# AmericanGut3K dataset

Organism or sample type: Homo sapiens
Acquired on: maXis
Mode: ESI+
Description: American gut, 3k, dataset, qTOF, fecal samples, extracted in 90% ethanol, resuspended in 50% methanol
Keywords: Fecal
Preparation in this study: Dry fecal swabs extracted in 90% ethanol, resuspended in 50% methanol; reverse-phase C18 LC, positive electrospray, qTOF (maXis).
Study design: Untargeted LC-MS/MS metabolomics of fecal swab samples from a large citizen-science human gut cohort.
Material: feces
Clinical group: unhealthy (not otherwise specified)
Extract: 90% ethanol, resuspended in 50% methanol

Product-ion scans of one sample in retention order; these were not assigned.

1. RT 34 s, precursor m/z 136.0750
136.0760	999
123.0163	38
120.0498	20
119.0478	186
118.0626	23
107.0474	29
107.0310	30
94.0676	37
92.0569	85
91.0558	225

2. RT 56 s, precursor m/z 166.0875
166.0888	554
155.0720	51
149.0596	54
146.9358	45
131.0482	92
125.9806	55
120.0799	999
103.0395	48
84.9582	233

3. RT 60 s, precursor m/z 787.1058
624.0380	44
623.0320	207
622.0302	999
540.0075	103

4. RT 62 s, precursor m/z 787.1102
623.0347	182
622.0300	999
540.0045	115

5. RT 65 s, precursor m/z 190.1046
190.1053	619
148.0993	267
145.1072	100
144.1005	999
102.0905	179
85.0659	111
84.9641	62

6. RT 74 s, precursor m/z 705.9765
705.9713	462
685.9620	64
678.9810	99
664.9478	69
657.9882	52
647.0078	54
645.0166	95
644.0065	999
619.8563	90
602.0121	137
582.0047	206
562.0148	50
559.8162	50
393.9688	59
393.9395	62
310.0113	50
271.9788	78
168.0370	73

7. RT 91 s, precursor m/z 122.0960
122.0955	999
105.0723	59

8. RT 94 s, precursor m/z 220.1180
220.1195	999
218.0393	59
216.9710	37
215.0289	42
204.1430	37
203.0768	44
202.1039	66
202.0198	44
184.1043	121
174.1185	44
173.0831	64
124.0771	46
119.0507	53
103.0757	44
90.9807	39
90.0567	123
87.8950	37
86.0244	29

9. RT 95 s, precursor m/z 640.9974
640.9955	999
608.4432	259
602.0372	211
563.0197	192
558.0294	307
540.1120	259
514.9633	250
506.5029	288
470.8852	288
447.8070	211
412.0630	307
383.4500	269
348.9757	240
330.9683	336
308.8661	288
269.0783	250
242.9331	173
240.8395	240

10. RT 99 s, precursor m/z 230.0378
213.9229	736
211.1081	999
210.9831	657
165.0685	657
149.1303	500
147.1089	762
126.0922	500

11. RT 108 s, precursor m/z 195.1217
195.1204	999
181.0759	47
177.1141	56
176.0709	85
167.9709	73
167.0030	100
163.1789	62
161.0266	62
153.0437	94
151.0423	85
150.0965	70
148.0765	56
136.0484	67
135.9959	59
135.0432	103
133.0867	565
89.0587	762
83.0478	76

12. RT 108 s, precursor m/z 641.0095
641.0074	999
601.7580	656
595.6025	507
584.9229	358
578.1779	567
534.9549	432
534.6630	432
523.0138	522
484.1612	418
480.0787	462
428.2278	403
381.0895	403
374.9076	358
371.9708	373
307.1336	373
297.9557	358
295.0523	432
247.9270	432

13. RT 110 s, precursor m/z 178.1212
178.1230	999
158.9661	68
146.9615	42
119.0495	148
89.0617	66

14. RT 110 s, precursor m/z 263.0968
263.0975	999
261.1341	67
245.0893	76
232.0785	51
222.9876	53
222.0603	73
200.1026	70
199.0937	157
180.1026	51
163.0463	67
149.0876	67
131.0018	62
125.0999	76
98.9742	56

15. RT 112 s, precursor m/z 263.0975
263.0971	999
246.1205	57
232.0753	87
222.0671	47
220.9130	95
215.9780	65
212.1068	72
199.0967	177
188.0331	90
187.0318	57
172.1140	85
170.9642	50
151.0123	52
147.0799	62
130.9750	65
122.0760	75
116.0668	62
102.0559	50

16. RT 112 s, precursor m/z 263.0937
263.0934	999
261.1368	37
232.0748	174
225.0233	61
219.0338	81
217.0613	52
205.0200	172
199.0970	41
195.0571	37
169.0173	48
149.0866	46
147.0813	44
144.1015	39
143.0838	72
133.9641	63
124.9935	42
122.0789	50
116.0671	37

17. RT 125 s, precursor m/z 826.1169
623.0410	81
622.0278	999
621.9082	52
558.0219	63
540.0016	80
518.5556	56
413.9932	42
373.9560	44
245.9340	49
205.1010	247
188.0739	307
159.0942	59
146.0573	48

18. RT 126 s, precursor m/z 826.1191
623.0208	98
622.0291	999
602.0195	53
540.0028	70
393.9664	66
206.0941	73
205.0984	193
188.0720	312
185.9473	50
146.0619	72

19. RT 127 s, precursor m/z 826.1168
624.0573	48
624.0037	42
623.0335	109
622.0301	999
621.9749	57
540.0051	105
470.1057	45
393.9751	68
391.9744	44
342.0243	45
336.0495	42
331.9570	67
292.9154	45
205.0960	217
189.0735	105
188.0703	381
146.0618	61
118.0632	55

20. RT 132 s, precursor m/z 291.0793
291.0789	419
289.1740	126
289.0900	999
231.0823	71
221.0681	54
207.0601	55

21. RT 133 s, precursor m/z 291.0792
291.0828	302
289.1785	66
289.0891	999
231.0852	53

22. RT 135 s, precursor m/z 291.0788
289.0889	999
231.0835	115

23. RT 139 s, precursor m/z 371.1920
371.1916	999
369.1599	56
363.1711	48
338.9951	45
329.9974	67
314.0793	45
297.1888	50
278.0386	48
276.9811	47
239.0498	43
235.0433	53
219.2096	53
210.1134	67
208.1362	85
206.0790	53
168.0776	66
162.0401	50
155.9867	53

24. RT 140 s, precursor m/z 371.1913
371.1912	999
369.1944	45
324.1628	45
310.1873	62
308.0765	50
276.2738	44
250.9400	59
247.9354	45
244.9516	45
239.1222	42
224.1368	42
223.1464	52
184.1282	49
172.0988	45
168.0008	40
165.0909	47
164.1064	55
146.0628	55

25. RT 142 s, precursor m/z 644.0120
644.0128	999
641.3567	134
641.0032	328
602.0403	92
558.0929	102
554.2477	164
473.0906	108
467.1495	85
465.1853	98
443.9802	102
437.2499	108
359.2295	115
357.1814	95
334.1422	88
283.0514	82
274.1743	124
273.0968	108
135.0447	95

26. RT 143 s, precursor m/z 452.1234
452.1280	999
449.1415	330
432.9801	151
381.1705	151
371.1573	132
369.1499	165
331.1761	212
309.0722	127
305.1558	165
289.1775	137
283.1038	132
248.0580	170
221.1204	123
209.1297	155
203.0365	155
200.1035	160
142.9448	123
138.0910	127

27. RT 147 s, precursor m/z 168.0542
168.0541	999
155.0467	47
151.0063	17
148.0577	77
147.0388	16
146.0391	24
145.0186	16
139.0905	20
139.0528	104
139.0284	18
135.0587	25
133.0238	31
126.0433	100
125.9879	15
123.0930	19
117.0639	23
117.0412	28
84.9594	29

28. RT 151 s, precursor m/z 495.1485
495.1491	999
476.1572	20
475.2184	18
458.0856	17
407.0935	18
394.2059	22
393.2132	20
383.0126	18
375.1990	146
274.1570	18
259.1094	16
239.1275	22
237.0733	18
212.9324	21
181.0565	17
156.0499	22
142.9459	20
95.0800	22

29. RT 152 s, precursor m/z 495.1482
495.1470	999
473.7734	22
465.0555	28
434.2528	32
416.2354	31
410.9324	34
376.2056	26
375.1996	112
360.1646	23
343.0386	22
302.1296	26
291.0954	29
239.0908	27
216.0969	22
183.0745	36
181.0957	27
171.0646	24
145.1102	28

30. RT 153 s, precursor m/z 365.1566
365.1570	749
363.1625	999
305.1572	97

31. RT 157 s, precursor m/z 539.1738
539.1760	999
507.0694	19
465.2336	23
439.2333	26
437.2720	21
437.2408	28
420.3465	17
420.2320	54
419.2253	122
368.0284	37
331.8607	22
325.0069	19
316.1718	20
261.0439	19
145.1092	20
142.9395	28
139.0164	20
87.0429	19

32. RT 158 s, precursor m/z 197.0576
197.0590	999
193.0041	64
189.0272	61
177.0538	80
173.0519	61
169.0539	58
168.0529	963
157.0106	77
153.1111	72
139.0472	91
134.9376	94
127.9606	58
123.0803	58
121.0279	50
120.0228	122
113.0720	83
74.9301	83

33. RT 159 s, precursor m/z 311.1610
311.1626	999
309.1822	260
300.1332	122
294.1317	95
293.1674	112
288.1195	89
271.1191	105
231.1131	82
230.0170	105
228.9279	108
217.9341	99
201.1450	85
199.0269	85
193.0958	89
163.0791	95
161.0664	125
109.0683	79
99.0637	79

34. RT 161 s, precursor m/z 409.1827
409.1838	357
407.1888	999
349.1848	107

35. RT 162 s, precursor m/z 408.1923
408.1920	999
350.1858	113
349.1832	619

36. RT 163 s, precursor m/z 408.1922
408.1921	999
350.1866	102
349.1836	540

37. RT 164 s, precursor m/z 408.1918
408.1921	999
350.1852	83
349.1825	513

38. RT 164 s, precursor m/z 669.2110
400.1909	126
399.1855	740
353.1793	121
273.0255	74
272.0313	98
271.0311	999
235.1164	77
191.0905	98
156.0114	402
147.0628	52
103.0389	159

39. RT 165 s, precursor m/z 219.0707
219.0706	999
202.0878	29
195.0525	26
190.0668	314
181.0659	33
177.0608	51
169.0569	27
168.0532	296
163.0278	41
161.0609	187
155.0504	50
154.0387	28
148.0550	30
146.0422	140
145.0160	46
139.0534	127
132.9678	25
126.0451	79

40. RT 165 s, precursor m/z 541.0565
273.0271	48
272.0337	122
271.0324	999
157.0141	46
156.0112	484

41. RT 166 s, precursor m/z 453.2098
453.2099	999
451.2123	55
433.3552	7
417.1562	6
408.1607	7
405.2278	12
394.1284	10
379.9731	12
327.0470	6
286.1094	6
281.1485	7
278.0669	8
262.1124	6
261.9661	7
227.1023	10
111.0733	7
85.0627	7
84.0824	10

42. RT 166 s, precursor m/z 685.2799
417.2590	48
416.2560	195
415.2547	999
271.0312	86
177.1121	167
156.0126	75
133.0864	266
89.0599	176

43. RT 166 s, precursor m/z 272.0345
157.0152	110
156.0105	999
116.0274	54
108.0430	233
92.0490	270

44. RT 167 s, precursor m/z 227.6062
225.0618	93
207.0543	420
205.0919	999
189.0414	119
184.0795	58
183.0787	445
181.0415	151
174.0794	47
171.0347	49
164.0325	56
163.0253	244
161.0652	508
160.0569	54
148.0557	114
146.0221	49
145.0183	139
139.0529	121

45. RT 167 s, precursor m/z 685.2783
417.2461	55
416.2498	99
415.2549	999
272.0377	43
271.0370	78
177.1138	134
134.0880	48
133.0844	206
89.0607	129

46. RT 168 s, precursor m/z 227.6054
225.0655	198
219.0213	77
207.0544	282
206.0932	77
205.0917	999
204.0583	67
189.0435	172
187.0297	73
184.0812	123
183.0771	614
174.0734	148
163.0277	235
161.0652	557
159.0330	70
145.0174	152
139.0525	97
119.0015	83
81.0704	70

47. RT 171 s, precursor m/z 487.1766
487.1750	999
485.2222	23
485.1675	17
484.2047	19
430.1715	65
429.1710	320
337.2024	15
325.1088	25
320.2064	16
298.1058	23
267.1291	20
239.0963	21
227.1279	20
209.1068	25
191.0273	19
163.0583	18
107.0881	15
94.0753	19

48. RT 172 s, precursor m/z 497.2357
497.2369	999
495.2402	117
460.5146	7
437.2354	12
418.0495	6
407.1837	7
395.1399	6
322.1311	6
315.8013	7
313.1231	6
290.1606	6
229.1519	5
192.0168	6
185.0831	6
167.0815	5
166.0891	6
143.0698	6
105.0365	7

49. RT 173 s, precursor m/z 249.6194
234.0746	46
233.0693	313
227.1044	999
225.0603	77
207.0532	509
206.0921	43
205.0908	436
196.0859	221
189.0432	182
183.0774	301
181.0388	79
175.0274	54
174.0717	105
164.0298	72
163.0287	355
161.0645	312
145.0186	115
139.0516	120

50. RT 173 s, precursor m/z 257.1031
257.1042	999
249.0414	78
235.0915	174
217.0514	84
205.0996	78
205.0168	134
204.0706	238
192.0076	152
182.0558	162
177.0021	88
161.0659	76
160.0515	124
147.0380	270
138.0333	84
133.0802	90
126.0380	90
115.0806	94
89.0589	194

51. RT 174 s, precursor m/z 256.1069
256.1069	999
239.1459	39
227.1034	113
207.0509	38
205.0903	151
196.0885	71
190.0686	38
189.0433	52
184.0777	45
183.0791	276
174.0709	101
168.0508	49
161.0640	201
160.0457	40
159.0450	52
155.0457	46
148.0546	61
145.0170	37

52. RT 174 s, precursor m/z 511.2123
511.2186	143
509.2204	999
451.2154	171
393.2101	40

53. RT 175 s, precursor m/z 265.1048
265.1028	999
263.0948	160
261.0370	138
241.0887	90
235.1292	154
190.0490	90
185.0437	170
169.0503	90
154.0567	93
140.0577	102
135.0424	106
132.9966	112
125.0313	122
120.0784	96
117.0378	106
103.0392	115
103.0231	112
83.0863	96

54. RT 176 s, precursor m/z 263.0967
263.0966	999
240.0948	54
234.0955	98
225.0888	152
212.0798	104
205.0907	36
203.0768	77
190.0667	139
183.0793	53
181.0608	81
181.0376	30
168.0539	167
161.0645	122
159.0490	97
155.0465	100
146.0402	82
139.0508	60
126.0447	34

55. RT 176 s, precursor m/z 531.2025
531.2012	999
529.1837	21
528.2898	45
514.2503	15
511.1990	19
489.1010	14
488.2491	11
487.2086	25
474.1978	80
473.1979	245
473.1088	11
341.1140	16
283.1114	11
246.0593	12
224.0907	12
195.0588	11
151.0364	12
118.0684	12

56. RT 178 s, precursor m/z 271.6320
251.0800	706
249.1169	999
233.0722	232
227.1040	298
225.0611	74
218.0968	114
207.0524	378
205.0922	163
196.0850	165
189.0437	210
183.0771	209
174.0725	69
163.0288	235
161.0633	297
148.0542	69
145.0180	137
139.0546	71
89.0604	74

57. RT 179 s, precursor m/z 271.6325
251.0820	603
249.1178	999
233.0704	299
227.1021	377
207.0551	503
205.0896	79
196.0899	191
189.0423	153
183.0789	346
181.0374	105
174.0712	223
163.0273	130
161.0668	486
156.0100	86
145.0179	301
139.0514	86
116.0714	73
89.0598	84

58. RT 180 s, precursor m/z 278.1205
278.1208	999
234.0938	57
233.0670	62
227.1063	83
225.0824	63
207.0553	59
206.0912	39
205.0910	165
189.0429	60
183.0807	63
181.0633	74
174.0727	59
168.0494	52
163.0275	81
161.0651	43
159.0514	58
120.0823	76
117.0400	40

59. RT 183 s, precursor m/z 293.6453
278.0992	126
277.0967	389
271.1294	999
251.0811	681
249.1197	316
240.1102	126
233.0697	373
218.0961	164
207.0534	569
205.0937	207
196.0836	139
189.0427	228
183.0750	163
181.0354	124
174.0732	201
163.0266	386
161.0649	231
145.0183	230

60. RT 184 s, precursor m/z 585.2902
585.2915	155
583.2940	999
525.2890	107
